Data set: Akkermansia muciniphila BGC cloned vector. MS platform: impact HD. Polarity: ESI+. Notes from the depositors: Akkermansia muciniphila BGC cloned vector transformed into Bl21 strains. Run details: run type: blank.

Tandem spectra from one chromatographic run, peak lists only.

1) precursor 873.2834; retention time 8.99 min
871.602:57 871.269:63 870.931:78 853.585:32 795.544:32 670.455:34 641.434:33 612.413:52 583.893:42 583.392:57 554.872:32 554.372:67 525.854:46 525.351:77 496.832:47 496.331:100 467.813:52 467.309:94 447.294:42 438.792:39 438.289:68 409.268:73 389.250:30 380.246:46 186.123:37 175.133:36 157.122:29 117.091:74

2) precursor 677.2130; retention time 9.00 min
677.211:100 674.211:4 673.955:2 583.393:1 576.397:2 563.379:1 554.369:1 547.352:2 525.353:3 518.348:2 496.327:2 489.322:1 467.307:2 460.302:2 438.281:2 431.281:2 409.265:3 389.250:2 380.249:1 373.740:1 373.245:1 371.243:1 351.222:2 175.133:2 166.126:1 117.089:1 108.086:2 99.079:1

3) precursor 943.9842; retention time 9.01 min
943.984:100 942.335:1 940.311:1 939.976:1 896.294:1 895.951:1 895.621:1 895.287:2 894.952:1 880.949:1 880.612:1 880.277:1 620.414:1 591.390:1 554.372:1 533.348:1 504.329:1 496.337:1 482.316:1 467.309:1 438.286:1 380.246:1 233.174:1 186.125:1 175.132:1 157.122:2 117.091:2 99.081:1

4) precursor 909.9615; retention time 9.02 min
909.962:100 895.625:2 895.281:2 890.276:2 881.282:2 880.945:2 880.610:4 880.273:3 861.590:2 861.263:2 853.585:2 612.421:1 583.389:2 576.388:2 554.372:2 525.345:2 518.340:3 496.330:3 489.324:2 467.810:2 467.308:2 438.289:2 409.267:2 233.177:2 186.123:2 175.133:2 157.123:2 117.090:3

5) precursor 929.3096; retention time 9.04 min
929.308:100 926.297:1 925.968:2 925.637:4 925.302:3 924.967:2 910.627:2 910.301:4 909.967:3 909.625:4 881.272:2 880.940:4 880.610:5 880.270:3 853.587:2 795.541:1 554.374:2 547.361:1 467.309:2 233.174:2 186.126:1 175.133:3 157.123:4 117.091:4 115.075:2 108.086:1 99.080:3 87.046:2

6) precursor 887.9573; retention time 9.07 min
886.273:85 885.939:100 885.605:74 612.413:36 605.405:47 583.392:63 576.885:37 576.386:46 554.370:54 547.866:38 547.366:58 525.352:55 518.343:50 496.329:59 489.321:57 467.309:69 460.301:44 438.289:60 431.281:56 409.266:53 402.258:42 380.246:39 233.175:35 175.134:56 157.123:46 117.091:54 115.076:40 99.081:39

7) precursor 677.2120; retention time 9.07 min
677.212:100 674.702:1 674.214:1 673.964:2 673.705:1 605.400:1 583.893:1 583.391:1 554.870:1 554.375:1 525.345:1 518.345:1 496.329:2 467.810:1 467.312:1 447.294:2 438.288:1 409.765:1 409.267:2 402.261:1 389.255:1 380.246:1 313.198:1 186.125:1 175.133:1 117.091:1 115.075:1 108.086:1

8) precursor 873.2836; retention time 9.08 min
871.599:55 871.265:75 870.929:63 795.544:32 670.454:38 641.434:42 612.916:33 612.414:57 583.895:42 583.392:73 554.872:43 554.371:74 525.853:48 525.351:99 496.831:54 496.331:100 467.810:45 467.308:94 447.292:37 438.791:40 438.289:86 409.266:81 380.247:47 233.175:37 186.124:39 175.132:39 157.122:35 117.091:50

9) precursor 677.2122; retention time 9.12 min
677.212:100 674.457:1 674.207:2 673.959:1 673.711:1 612.417:1 583.392:1 554.872:1 554.373:1 525.857:1 525.353:1 518.342:1 496.332:1 489.322:1 467.811:1 467.310:1 460.299:1 447.294:1 438.788:1 438.286:1 431.283:1 409.766:1 409.268:1 402.257:1 380.247:1 233.174:1 175.133:1 117.091:1

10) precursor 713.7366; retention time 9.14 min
713.736:100 711.481:1 711.231:1 710.983:1 710.734:2 710.482:3 710.233:2 699.475:1 699.223:1 612.413:1 583.896:1 583.390:1 562.367:1 554.373:1 533.349:1 525.351:1 496.832:1 496.335:1 467.307:1 460.303:1 446.287:1 438.288:1 409.268:1 380.247:1 233.174:1 175.132:1 117.091:1 99.083:1

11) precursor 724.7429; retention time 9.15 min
724.743:100 722.242:1 721.989:2 721.741:3 721.490:3 721.241:3 720.987:1 714.241:1 713.992:1 713.735:1 713.486:1 710.231:1 709.983:1 612.913:1 584.393:1 583.389:1 554.374:1 525.352:1 496.332:1 467.311:1 447.296:1 438.291:1 409.270:1 380.248:1 233.176:1 186.123:1 175.133:1 117.091:1

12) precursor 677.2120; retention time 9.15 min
677.212:100 674.451:1 674.211:2 673.958:2 673.707:1 621.417:1 612.919:1 605.404:1 583.391:1 554.372:1 525.854:1 525.350:1 496.329:1 489.321:1 467.309:1 438.788:1 438.287:1 431.283:1 409.266:1 380.247:1 371.241:1 186.126:1 117.092:1 115.077:1

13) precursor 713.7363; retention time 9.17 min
713.736:100 711.479:1 711.230:1 710.980:1 710.733:3 710.482:3 710.232:3 699.974:1 699.478:1 699.226:1 698.977:1 677.462:1 677.214:1 612.413:1 583.393:1 554.371:1 525.350:1 496.329:1 467.309:1 438.289:1 409.267:1 380.248:1 175.134:1 117.091:1

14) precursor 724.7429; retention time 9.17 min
724.742:100 722.485:1 722.239:1 721.990:2 721.739:3 721.490:4 721.239:3 714.237:1 713.982:1 713.733:1 713.482:1 710.732:1 710.480:1 710.229:1 709.984:1 641.430:1 613.407:1 583.388:1 554.369:1 525.353:1 496.332:1 467.311:1 447.294:1 438.286:1 409.265:1 380.244:1 175.133:1 117.091:1

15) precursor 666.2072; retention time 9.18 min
666.206:100 663.700:1 663.452:2 663.203:3 662.952:3 662.702:3 652.191:1 651.946:2 651.695:2 651.443:1 612.417:1 583.897:1 583.391:1 554.372:1 525.349:1 496.837:1 496.327:1 467.307:1 447.296:1 438.288:1 429.282:1 409.267:1 389.253:1 371.241:1 186.124:1 175.133:1 137.107:1 117.091:1

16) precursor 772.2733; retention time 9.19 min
772.273:100 770.192:1 770.010:1 769.853:1 769.774:1 769.520:2 769.270:3 769.021:4 768.768:3 768.521:1 761.514:1 761.267:1 761.014:1 758.264:1 758.011:2 757.764:2 757.515:2 754.509:1 754.012:1 735.997:1 735.747:1 735.501:1 724.739:1 489.320:1 438.288:1 409.268:1 233.175:1 115.075:1

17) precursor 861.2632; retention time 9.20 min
861.263:100 857.583:1 857.255:1 853.581:1 842.576:1 842.319:1 842.247:1 842.064:1 841.915:2 841.819:1 841.582:3 837.589:1 837.251:1 836.914:1 830.812:1 820.046:1 819.803:1 795.540:1 583.391:1 496.335:1 467.309:1 438.287:1 409.270:1 233.172:1 175.133:1 157.121:1 117.091:2 99.081:1

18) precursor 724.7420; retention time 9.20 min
724.742:100 722.483:1 722.241:1 721.989:1 721.740:3 721.487:4 721.240:3 714.240:1 713.986:1 713.735:1 713.482:1 710.727:1 710.482:2 710.230:1 709.981:1 707.226:1 706.474:1 688.470:1 688.218:1 525.353:1 467.309:1 438.287:1 409.265:1

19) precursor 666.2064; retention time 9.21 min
666.205:100 663.698:1 663.451:2 663.201:3 662.951:3 662.700:3 652.446:1 652.194:1 651.942:2 651.698:2 651.442:1 612.415:1 583.397:1 554.373:1 525.355:1 496.329:1 467.310:1 447.293:1 438.291:1 409.269:1 389.252:1 175.134:1 117.091:1

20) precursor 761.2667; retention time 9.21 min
761.266:100 759.517:1 759.010:1 758.763:1 758.509:2 758.261:4 758.012:4 757.765:5 757.511:1 750.260:1 747.506:1 747.254:2 747.005:4 746.754:5 746.503:4 743.501:1 743.245:1 743.004:1 728.492:1 725.495:1 725.246:3 724.991:4 724.744:5 724.493:3 713.984:1 713.738:1 713.484:1 226.952:1

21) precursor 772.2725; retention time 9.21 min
772.272:100 769.767:2 769.522:3 769.266:3 769.021:5 768.768:4 761.268:1 761.006:1 758.515:1 758.262:2 758.010:3 757.761:4 757.512:2 754.761:1 754.510:1 754.259:2 739.501:1 739.250:1 736.254:2 735.996:3 735.747:3 735.497:2 724.496:1 713.986:1 713.739:1 430.915:2 362.926:2 226.952:3

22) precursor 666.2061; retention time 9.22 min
666.205:100 663.700:1 663.451:2 663.202:3 662.952:3 662.700:2 652.444:1 652.195:1 651.945:3 651.694:4 651.638:1 651.444:3 648.192:1 554.370:1 525.350:1 496.330:1 438.287:1 409.267:1 380.248:1 226.951:1

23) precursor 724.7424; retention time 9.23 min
724.743:100 722.240:1 721.988:2 721.738:3 721.486:4 721.237:3 720.991:1 713.735:1 713.485:1 710.731:1 710.482:2 710.231:3 709.980:2 707.475:1 707.229:1 706.979:1 706.727:1 706.480:2 691.968:1 691.724:1 691.470:1 688.969:1 688.470:2 688.221:2 687.971:1 677.213:1 676.957:1 226.951:1

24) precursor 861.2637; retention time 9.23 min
861.263:100 859.580:1 857.928:1 857.596:1 845.581:1 842.918:1 842.578:3 842.310:2 842.248:4 842.062:3 841.916:4 841.816:3 841.579:6 837.913:1 837.570:1 837.242:2 836.906:1 831.059:2 830.820:1 830.560:1 820.308:1 809.289:1 809.047:2 808.803:2 525.353:1 467.815:1 226.950:1 117.091:1

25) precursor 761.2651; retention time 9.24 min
761.266:100 759.517:1 758.509:2 758.264:5 758.012:6 757.764:5 747.756:1 747.512:2 747.258:4 747.003:7 746.754:7 746.504:5 743.504:2 743.252:3 743.004:2 728.746:2 728.492:2 725.748:2 725.496:4 725.246:6 724.992:11 724.739:10 724.494:5 714.236:2 713.986:2 713.735:4 713.486:2 226.953:2

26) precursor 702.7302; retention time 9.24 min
702.728:100 700.477:1 700.224:3 699.973:5 699.725:9 699.475:9 699.223:9 698.975:1 688.969:3 688.720:7 688.470:11 688.219:13 687.966:10 684.965:2 684.712:2 684.463:1 666.956:3 666.708:3 666.456:6 666.203:7 665.954:4 498.903:1 430.913:5 362.925:5 294.939:2 226.951:22 158.964:3 90.976:1

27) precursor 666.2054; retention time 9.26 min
666.206:100 663.451:2 663.201:2 662.950:3 662.701:2 652.438:1 652.196:2 651.949:4 651.838:1 651.695:6 651.631:1 651.443:5 648.191:1 583.393:1 525.352:1 505.329:1 496.831:1 467.312:1 447.297:1 438.791:1 438.287:1 430.915:1 409.264:1 362.925:1 226.952:4 158.963:1

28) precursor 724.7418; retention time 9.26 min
724.742:100 722.484:1 721.988:2 721.741:3 721.488:4 721.234:4 713.477:1 710.984:1 710.730:2 710.484:4 710.231:5 709.983:3 707.227:1 706.969:2 706.730:2 706.476:1 692.217:2 691.967:2 688.717:2 688.468:2 688.218:3 687.968:1 677.465:2 677.209:2 676.962:2 526.344:1 496.328:1 226.952:2

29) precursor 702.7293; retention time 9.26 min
702.730:100 700.478:2 700.228:3 699.979:5 699.725:8 699.473:6 699.226:9 698.969:2 689.221:2 688.973:3 688.717:8 688.471:12 688.219:12 687.967:10 685.463:2 684.966:3 684.713:2 684.459:2 666.959:2 666.706:5 666.458:11 666.206:8 665.955:6 430.914:7 362.926:9 294.940:3 226.951:43 158.964:6

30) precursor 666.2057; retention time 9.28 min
666.205:100 663.460:2 663.210:4 662.953:2 651.941:4 651.694:4 651.445:3 641.436:2 612.911:2 612.410:2 583.898:2 583.395:3 554.374:3 525.860:2 525.352:2 496.331:3 473.980:2 467.311:4 447.294:2 438.293:2 409.263:3 389.254:3 362.923:2 233.176:2 226.951:3 175.131:2 158.965:3 157.123:2
